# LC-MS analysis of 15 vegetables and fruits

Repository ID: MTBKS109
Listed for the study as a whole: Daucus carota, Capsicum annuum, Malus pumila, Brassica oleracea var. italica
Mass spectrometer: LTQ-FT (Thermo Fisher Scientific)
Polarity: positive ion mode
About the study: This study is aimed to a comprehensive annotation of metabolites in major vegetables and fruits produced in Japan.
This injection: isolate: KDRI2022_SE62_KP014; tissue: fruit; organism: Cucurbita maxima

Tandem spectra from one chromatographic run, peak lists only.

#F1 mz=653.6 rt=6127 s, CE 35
201.0   16.9%, 215.1   21.8%, 229.2   12.1%, 333.2   16.1%, 341.4   11.4%, 355.2   17.8%, 369.3   25.2%, 373.4   12.0%, 383.3   100.0%, 389.2   20.1%, 401.2   31.4%, 407.0   11.3%, 634.9   28.8%, 635.7   64.7%

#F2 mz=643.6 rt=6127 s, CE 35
259.3   6.9%, 327.0   10.7%, 329.5   7.8%, 335.4   100.0%, 336.4   90.9%, 337.3   26.1%, 341.2   15.8%, 436.7   7.1%, 476.4   8.1%, 534.9   7.6%, 586.7   11.9%, 609.1   9.6%, 626.4   46.4%, 627.4   23.3%

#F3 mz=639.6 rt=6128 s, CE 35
333.4   10.6%, 369.4   21.2%, 371.2   27.8%, 373.3   7.0%, 387.2   8.3%, 389.2   68.5%, 406.8   41.4%, 437.3   6.8%, 579.4   6.5%, 581.5   7.3%, 608.1   8.6%, 611.6   37.9%, 620.6   12.3%, 621.5   100.0%

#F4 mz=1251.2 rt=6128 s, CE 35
729.8   4.6%, 743.3   16.7%, 744.7   3.9%, 981.6   18.8%, 982.6   5.9%, 995.6   52.5%, 996.7   8.4%, 998.1   2.8%, 999.4   3.0%, 1013.6   16.5%, 1014.7   2.5%, 1233.8   100.0%, 1234.8   34.4%, 1251.3   9.3%

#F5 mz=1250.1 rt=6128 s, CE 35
419.4   8.5%, 478.0   5.9%, 729.2   7.1%, 743.5   17.7%, 761.0   5.1%, 799.7   6.0%, 917.6   16.8%, 981.7   39.7%, 995.5   31.1%, 997.3   19.1%, 998.2   6.9%, 1035.8   8.6%, 1233.7   100.0%, 1250.0   18.5%

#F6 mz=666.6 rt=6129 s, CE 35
293.0   23.6%, 325.3   20.5%, 389.3   21.2%, 465.2   21.9%, 485.1   31.9%, 578.2   45.3%, 597.3   26.0%, 600.6   35.1%, 617.5   29.5%, 618.8   42.3%, 621.5   20.6%, 631.3   57.4%, 636.3   54.7%, 649.5   100.0%

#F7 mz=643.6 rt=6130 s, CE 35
309.2   19.2%, 335.4   100.0%, 336.3   36.0%, 337.5   84.1%, 338.7   19.1%, 406.2   19.2%, 445.3   16.4%, 465.1   18.8%, 503.1   17.7%, 587.3   22.4%, 595.8   22.6%, 609.5   35.6%, 610.4   23.4%, 627.3   88.9%

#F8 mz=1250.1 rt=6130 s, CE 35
490.7   7.4%, 532.4   5.5%, 743.6   45.9%, 901.4   6.1%, 981.5   57.7%, 995.8   35.7%, 997.4   13.6%, 998.6   10.3%, 1001.6   11.8%, 1013.6   15.3%, 1104.0   8.8%, 1221.1   8.1%, 1233.3   20.1%, 1234.0   100.0%

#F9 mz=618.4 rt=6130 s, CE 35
221.2   12.0%, 309.4   19.2%, 310.3   65.8%, 325.0   13.6%, 336.4   37.3%, 337.5   28.9%, 352.2   45.2%, 432.1   12.9%, 441.3   10.9%, 472.4   14.1%, 538.3   73.5%, 572.8   16.9%, 599.5   30.7%, 600.5   100.0%

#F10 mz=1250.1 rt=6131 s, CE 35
729.3   2.4%, 743.4   11.7%, 981.5   20.3%, 995.6   51.2%, 996.6   5.9%, 1013.4   7.2%, 1233.8   100.0%, 1234.9   17.8%

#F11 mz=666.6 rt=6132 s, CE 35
209.1   28.1%, 283.5   27.1%, 361.3   33.3%, 380.5   25.2%, 470.3   34.2%, 538.2   26.3%, 583.4   30.4%, 587.5   31.3%, 590.3   25.1%, 619.2   100.0%, 622.8   62.5%, 632.7   24.8%, 650.2   85.4%, 650.8   77.7%

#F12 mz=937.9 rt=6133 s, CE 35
417.3   100.0%, 431.2   47.3%, 433.4   14.2%, 454.1   17.2%, 625.7   14.7%, 631.5   10.1%, 685.4   23.4%, 851.7   14.0%, 870.6   20.4%, 877.7   22.6%, 879.7   10.0%, 901.9   16.4%, 919.6   17.9%, 920.5   10.6%

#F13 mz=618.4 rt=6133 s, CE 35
309.4   22.2%, 310.4   19.9%, 324.9   19.8%, 335.4   15.7%, 336.5   18.8%, 352.3   96.1%, 391.2   20.0%, 472.3   29.7%, 526.4   17.6%, 538.3   100.0%, 560.4   16.0%, 586.8   21.0%, 599.4   22.7%, 600.4   92.3%

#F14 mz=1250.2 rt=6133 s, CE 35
491.4   8.5%, 719.5   4.2%, 743.3   26.3%, 744.3   7.8%, 754.3   7.6%, 761.5   5.1%, 908.4   5.1%, 981.8   24.0%, 989.7   7.2%, 995.6   32.7%, 996.4   7.4%, 1014.1   4.0%, 1233.7   100.0%, 1250.0   8.7%

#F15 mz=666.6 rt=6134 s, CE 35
363.9   15.5%, 389.3   28.4%, 397.2   16.3%, 407.1   21.0%, 417.5   16.4%, 568.7   21.2%, 583.0   15.3%, 585.9   20.4%, 611.3   29.1%, 618.0   24.7%, 622.1   15.8%, 635.9   22.1%, 649.1   66.1%, 649.7   100.0%

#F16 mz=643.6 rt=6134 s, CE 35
282.1   2.6%, 283.2   2.9%, 308.3   8.9%, 309.3   2.6%, 333.3   4.1%, 335.3   100.0%, 336.4   41.6%, 337.4   10.7%, 469.2   2.5%, 573.1   5.6%, 598.0   3.1%, 607.3   2.8%, 625.4   19.5%, 626.4   2.5%

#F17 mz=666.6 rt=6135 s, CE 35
293.1   54.9%, 310.2   77.8%, 361.9   67.4%, 573.4   72.2%, 583.2   50.0%, 601.0   71.3%, 601.6   49.8%, 619.1   100.0%, 622.6   80.2%, 623.6   57.8%, 637.2   94.5%, 639.6   81.8%, 649.8   52.5%, 650.7   76.3%

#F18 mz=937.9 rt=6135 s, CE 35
417.2   48.3%, 431.1   43.9%, 433.1   15.3%, 435.1   17.0%, 473.1   11.2%, 625.6   100.0%, 669.4   20.4%, 671.3   15.4%, 685.3   11.7%, 706.9   14.4%, 863.6   19.3%, 869.1   11.0%, 919.7   12.8%, 937.9   16.8%

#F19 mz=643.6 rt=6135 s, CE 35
335.4   64.6%, 336.5   71.3%, 337.4   49.8%, 557.8   18.5%, 571.3   22.0%, 578.3   14.7%, 583.5   34.5%, 585.6   22.5%, 599.4   15.1%, 603.3   15.3%, 609.9   37.5%, 618.0   15.9%, 627.4   100.0%, 628.3   22.5%

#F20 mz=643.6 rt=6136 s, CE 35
308.4   2.6%, 309.4   2.8%, 333.4   2.7%, 335.4   100.0%, 336.5   33.6%, 337.5   5.9%, 529.2   2.5%, 557.4   3.4%, 574.8   2.4%, 607.4   4.4%, 611.1   5.5%, 625.4   9.5%, 626.4   2.3%, 643.6   2.8%

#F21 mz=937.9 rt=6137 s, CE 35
416.7   25.3%, 417.4   56.7%, 430.9   49.4%, 435.1   14.8%, 625.4   100.0%, 642.9   20.6%, 666.3   9.3%, 681.3   14.5%, 685.5   9.3%, 687.5   10.7%, 863.7   26.4%, 919.5   18.0%, 921.8   11.4%, 937.5   23.4%

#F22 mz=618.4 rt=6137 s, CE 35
221.1   21.0%, 309.4   23.4%, 311.3   19.9%, 325.2   27.8%, 335.3   28.5%, 336.4   31.5%, 337.4   15.7%, 352.3   34.6%, 472.4   38.5%, 538.4   100.0%, 569.2   20.8%, 599.6   34.0%, 600.4   55.9%, 601.4   16.1%

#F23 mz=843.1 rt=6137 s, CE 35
293.3   88.4%, 317.3   45.7%, 384.7   50.9%, 548.0   48.5%, 609.3   47.5%, 661.4   45.8%, 687.6   49.6%, 709.9   51.0%, 736.6   49.7%, 743.4   68.3%, 797.1   70.7%, 808.0   53.4%, 824.4   97.6%, 825.3   100.0%

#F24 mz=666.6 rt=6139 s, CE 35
309.5   23.7%, 389.4   14.5%, 480.3   16.8%, 575.5   18.8%, 599.5   26.7%, 603.4   31.3%, 610.4   17.1%, 617.5   100.0%, 621.4   32.0%, 631.6   23.8%, 634.6   48.2%, 635.5   33.3%, 647.9   31.3%, 648.6   79.2%

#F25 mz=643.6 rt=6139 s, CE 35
308.3   4.5%, 309.4   3.8%, 334.7   10.0%, 335.4   100.0%, 336.4   36.1%, 337.4   3.8%, 386.4   2.8%, 573.0   3.5%, 583.5   3.6%, 597.7   3.7%, 611.3   10.7%, 612.2   3.6%, 615.8   3.1%, 625.3   12.7%

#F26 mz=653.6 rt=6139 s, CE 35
201.1   18.1%, 215.0   15.2%, 319.0   11.1%, 333.2   19.3%, 355.4   17.6%, 369.3   13.8%, 371.3   14.3%, 383.2   100.0%, 384.3   34.4%, 389.2   22.6%, 401.1   21.6%, 402.4   19.4%, 587.5   13.7%, 636.6   38.4%

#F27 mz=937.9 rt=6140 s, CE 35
417.2   69.8%, 418.0   12.9%, 429.2   12.0%, 431.3   29.5%, 472.3   14.0%, 625.4   52.0%, 626.5   100.0%, 633.3   8.6%, 643.6   44.8%, 644.2   12.6%, 669.3   9.9%, 685.1   9.8%, 729.3   8.5%, 864.8   12.6%

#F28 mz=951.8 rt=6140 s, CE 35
430.9   8.4%, 495.5   4.0%, 505.5   4.8%, 642.5   8.8%, 667.3   4.5%, 671.7   4.3%, 763.1   7.1%, 791.7   10.6%, 804.8   5.3%, 868.7   4.3%, 899.4   4.7%, 907.7   4.2%, 935.8   5.6%, 937.7   100.0%

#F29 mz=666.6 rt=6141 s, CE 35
273.2   7.8%, 352.4   7.8%, 365.4   9.6%, 373.1   9.6%, 480.1   12.5%, 562.3   7.9%, 592.4   12.7%, 599.4   33.7%, 617.3   51.4%, 625.5   11.0%, 634.5   22.8%, 635.6   31.6%, 648.4   100.0%, 649.1   14.9%

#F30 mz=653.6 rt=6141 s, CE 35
201.1   23.8%, 215.1   15.0%, 341.3   14.2%, 355.4   25.6%, 369.2   20.5%, 383.3   100.0%, 384.3   42.5%, 389.2   15.8%, 401.2   22.3%, 402.3   12.9%, 406.9   13.2%, 623.3   15.0%, 635.7   17.9%, 636.6   28.5%

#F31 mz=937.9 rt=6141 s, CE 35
274.8   7.1%, 373.3   14.6%, 416.0   8.0%, 417.1   44.0%, 418.2   13.5%, 430.8   22.1%, 432.2   14.7%, 625.5   59.2%, 626.5   100.0%, 642.9   25.0%, 643.7   27.9%, 669.5   8.6%, 686.6   8.1%, 864.9   13.0%

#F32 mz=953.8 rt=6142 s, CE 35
395.3   26.4%, 432.0   24.2%, 448.8   17.2%, 641.8   16.7%, 671.5   21.5%, 705.4   23.1%, 729.7   21.6%, 756.2   17.5%, 783.4   15.5%, 837.3   15.8%, 935.9   30.4%, 936.8   17.5%, 937.8   100.0%, 953.8   25.3%

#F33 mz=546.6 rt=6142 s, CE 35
294.3   7.9%, 296.3   100.0%, 297.4   13.6%, 483.1   2.4%, 497.0   2.7%, 528.3   4.0%, 529.1   2.8%, 546.7   10.4%

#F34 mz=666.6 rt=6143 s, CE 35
323.2   16.4%, 336.2   13.5%, 409.5   16.9%, 581.4   18.6%, 585.5   40.0%, 597.4   15.2%, 599.6   22.1%, 610.5   42.7%, 617.4   71.4%, 634.8   72.8%, 635.6   18.6%, 643.0   13.6%, 648.6   100.0%, 649.7   23.5%

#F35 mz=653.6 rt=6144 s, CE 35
201.0   23.1%, 215.1   26.1%, 219.1   13.7%, 229.1   18.8%, 333.3   17.8%, 334.0   16.5%, 355.2   14.1%, 369.1   25.5%, 383.3   100.0%, 384.4   42.2%, 389.2   26.7%, 605.5   19.4%, 623.5   16.1%, 636.4   25.2%

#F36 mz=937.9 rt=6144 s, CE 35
289.7   9.3%, 341.1   12.2%, 417.2   52.4%, 418.1   9.2%, 430.7   26.4%, 431.9   12.9%, 458.2   22.2%, 625.4   74.8%, 626.5   100.0%, 643.6   32.2%, 644.6   6.9%, 666.9   9.7%, 865.1   10.3%, 920.4   11.8%

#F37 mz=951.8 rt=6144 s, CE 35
389.2   3.1%, 431.2   7.4%, 449.0   3.9%, 460.4   3.3%, 472.2   5.5%, 489.1   3.4%, 683.3   5.2%, 697.6   12.9%, 701.4   3.1%, 789.5   3.0%, 801.6   6.2%, 877.3   3.7%, 935.8   100.0%, 951.8   7.8%

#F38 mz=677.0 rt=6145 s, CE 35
319.3   22.2%, 335.9   21.3%, 368.0   23.0%, 477.4   13.8%, 487.1   22.4%, 493.1   15.7%, 530.2   14.2%, 599.6   13.7%, 627.3   19.9%, 640.7   21.0%, 641.6   15.1%, 645.1   28.1%, 658.4   100.0%, 659.6   41.1%

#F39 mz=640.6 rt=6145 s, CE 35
282.3   56.1%, 333.5   100.0%, 335.2   11.5%, 372.2   21.1%, 389.2   17.8%, 390.3   15.0%, 407.7   17.3%, 573.5   15.8%, 591.1   17.6%, 594.6   69.9%, 611.5   16.0%, 612.5   21.4%, 621.4   26.4%, 622.4   51.5%

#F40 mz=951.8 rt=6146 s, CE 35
319.1   4.0%, 431.0   6.4%, 529.2   5.0%, 639.7   2.8%, 701.3   2.7%, 933.5   8.0%, 935.8   100.0%, 951.9   7.4%

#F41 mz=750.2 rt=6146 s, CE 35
558.5   37.7%, 601.1   47.2%, 664.7   70.6%, 665.4   73.7%, 685.9   38.4%, 690.4   34.5%, 691.6   58.9%, 700.8   41.3%, 703.2   34.1%, 704.7   50.3%, 713.5   51.4%, 718.3   65.3%, 731.5   100.0%, 732.4   36.9%

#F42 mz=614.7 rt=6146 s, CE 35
307.3   100.0%, 308.3   28.6%, 333.3   36.0%, 356.9   19.1%, 359.2   12.7%, 415.1   18.0%, 491.0   14.4%, 529.7   16.6%, 547.5   20.6%, 565.3   39.2%, 568.6   13.2%, 582.5   14.0%, 596.4   87.9%, 597.4   52.0%

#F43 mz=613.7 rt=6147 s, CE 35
285.3   18.0%, 306.4   25.2%, 307.4   82.9%, 333.7   18.1%, 357.1   19.0%, 358.3   24.9%, 435.1   22.8%, 459.8   24.2%, 502.2   20.8%, 550.4   19.7%, 553.4   20.9%, 567.8   45.1%, 578.3   17.5%, 595.6   100.0%

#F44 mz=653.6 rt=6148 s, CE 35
201.0   28.4%, 215.1   12.9%, 219.1   11.6%, 355.1   14.7%, 369.3   14.2%, 371.2   15.0%, 383.3   100.0%, 389.3   18.1%, 401.2   33.7%, 563.3   27.6%, 603.3   11.0%, 604.3   10.6%, 634.9   35.6%, 635.6   44.7%

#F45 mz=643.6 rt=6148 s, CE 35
309.5   8.8%, 327.3   8.1%, 335.4   100.0%, 336.4   91.4%, 337.4   34.7%, 371.3   9.0%, 398.5   7.3%, 594.9   10.9%, 598.5   10.9%, 609.1   9.8%, 612.3   7.8%, 616.6   9.5%, 626.4   14.3%, 627.2   21.9%

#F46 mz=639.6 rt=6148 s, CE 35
249.2   7.9%, 341.5   7.2%, 369.3   15.5%, 371.3   24.6%, 387.2   13.8%, 389.2   66.0%, 406.9   26.1%, 564.9   6.5%, 572.5   6.7%, 590.4   12.0%, 603.4   7.8%, 608.2   9.2%, 611.5   63.4%, 621.4   100.0%

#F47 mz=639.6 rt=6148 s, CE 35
282.2   77.7%, 333.4   100.0%, 335.4   10.8%, 371.2   11.8%, 372.3   13.9%, 389.1   11.5%, 390.5   15.5%, 406.9   13.9%, 591.3   17.8%, 594.6   72.7%, 611.8   13.3%, 612.7   25.3%, 621.6   25.4%, 622.5   41.8%

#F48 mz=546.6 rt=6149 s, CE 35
251.1   2.3%, 294.4   7.6%, 296.3   100.0%, 297.4   20.4%, 389.2   2.0%, 479.0   2.7%, 486.4   2.2%, 497.0   4.0%, 528.4   6.0%, 529.3   5.9%, 546.7   9.4%

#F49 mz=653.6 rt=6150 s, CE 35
201.1   25.9%, 205.0   12.4%, 215.0   21.5%, 313.1   12.2%, 333.4   11.2%, 341.0   11.9%, 355.3   23.5%, 369.4   23.7%, 383.2   100.0%, 389.3   20.4%, 401.2   31.2%, 563.3   25.5%, 634.5   16.5%, 635.4   79.8%

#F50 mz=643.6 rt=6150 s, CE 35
309.6   9.3%, 335.4   100.0%, 336.3   85.6%, 337.3   36.6%, 383.5   6.7%, 473.3   7.6%, 545.4   7.3%, 559.1   9.6%, 577.4   10.3%, 580.7   7.8%, 595.1   20.9%, 609.1   13.3%, 626.1   14.9%, 627.4   12.2%

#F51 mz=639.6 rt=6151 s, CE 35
331.2   6.3%, 369.2   19.1%, 371.3   31.4%, 373.3   6.1%, 387.0   5.7%, 389.3   51.7%, 406.9   24.0%, 563.2   9.0%, 581.4   6.5%, 590.3   6.9%, 603.4   6.0%, 611.5   40.2%, 621.3   100.0%, 639.7   8.9%

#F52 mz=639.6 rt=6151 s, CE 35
247.1   7.0%, 282.2   61.4%, 333.4   100.0%, 335.4   6.4%, 371.3   11.9%, 372.2   11.9%, 389.6   13.2%, 390.3   8.1%, 407.0   7.6%, 591.4   15.0%, 594.7   52.9%, 612.5   28.1%, 621.3   20.1%, 622.4   56.9%

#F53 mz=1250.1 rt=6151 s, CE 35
491.0   5.4%, 729.5   6.3%, 743.5   20.3%, 981.6   18.6%, 982.4   9.5%, 995.6   72.1%, 996.6   6.8%, 999.4   3.7%, 1012.5   3.6%, 1013.7   2.5%, 1016.4   2.6%, 1035.3   3.7%, 1233.8   100.0%, 1234.9   22.1%

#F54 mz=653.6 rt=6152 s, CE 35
201.0   20.0%, 215.1   15.0%, 233.1   16.2%, 327.3   10.2%, 333.4   11.0%, 341.2   15.9%, 355.3   19.2%, 383.3   100.0%, 389.3   17.7%, 401.2   22.6%, 563.3   36.6%, 634.6   27.7%, 635.2   34.2%, 636.0   45.0%

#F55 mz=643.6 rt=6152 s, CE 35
309.7   12.4%, 325.2   6.6%, 327.3   8.4%, 335.4   100.0%, 336.4   96.5%, 337.4   30.4%, 429.4   7.9%, 531.5   6.9%, 569.2   10.1%, 577.3   7.6%, 587.6   10.3%, 595.0   15.2%, 626.5   30.5%, 627.4   13.4%

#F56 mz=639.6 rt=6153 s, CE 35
249.2   7.7%, 333.2   11.5%, 369.3   24.2%, 371.3   25.1%, 372.8   7.5%, 387.3   8.6%, 389.3   68.0%, 405.1   7.6%, 406.8   29.3%, 430.0   7.4%, 563.1   9.8%, 590.3   12.0%, 611.5   36.6%, 621.3   100.0%

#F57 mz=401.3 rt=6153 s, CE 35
132.9   17.9%, 145.0   16.5%, 150.9   100.0%, 157.0   8.5%, 173.2   12.1%, 187.0   31.2%, 201.0   11.2%, 215.2   12.7%, 226.9   12.0%, 265.1   15.9%, 277.0   10.5%, 301.1   12.4%, 343.3   22.7%, 383.3   62.3%

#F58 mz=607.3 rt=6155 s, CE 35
487.3   2.0%, 519.3   15.2%, 520.4   2.7%, 529.2   2.8%, 547.3   100.0%, 548.4   20.0%, 561.3   2.9%, 575.3   4.4%, 579.3   87.8%, 580.3   22.2%, 588.6   2.9%, 589.3   7.0%, 590.3   2.3%

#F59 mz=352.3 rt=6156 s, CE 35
179.1   2.0%, 299.3   2.1%, 317.2   9.4%, 335.2   100.0%

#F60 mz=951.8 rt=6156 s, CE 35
430.9   6.7%, 535.4   5.0%, 657.6   3.8%, 687.7   3.7%, 697.0   3.1%, 697.7   6.7%, 701.4   4.5%, 743.8   3.7%, 755.3   3.5%, 884.8   5.0%, 889.7   3.3%, 905.8   4.2%, 933.7   4.4%, 935.8   100.0%
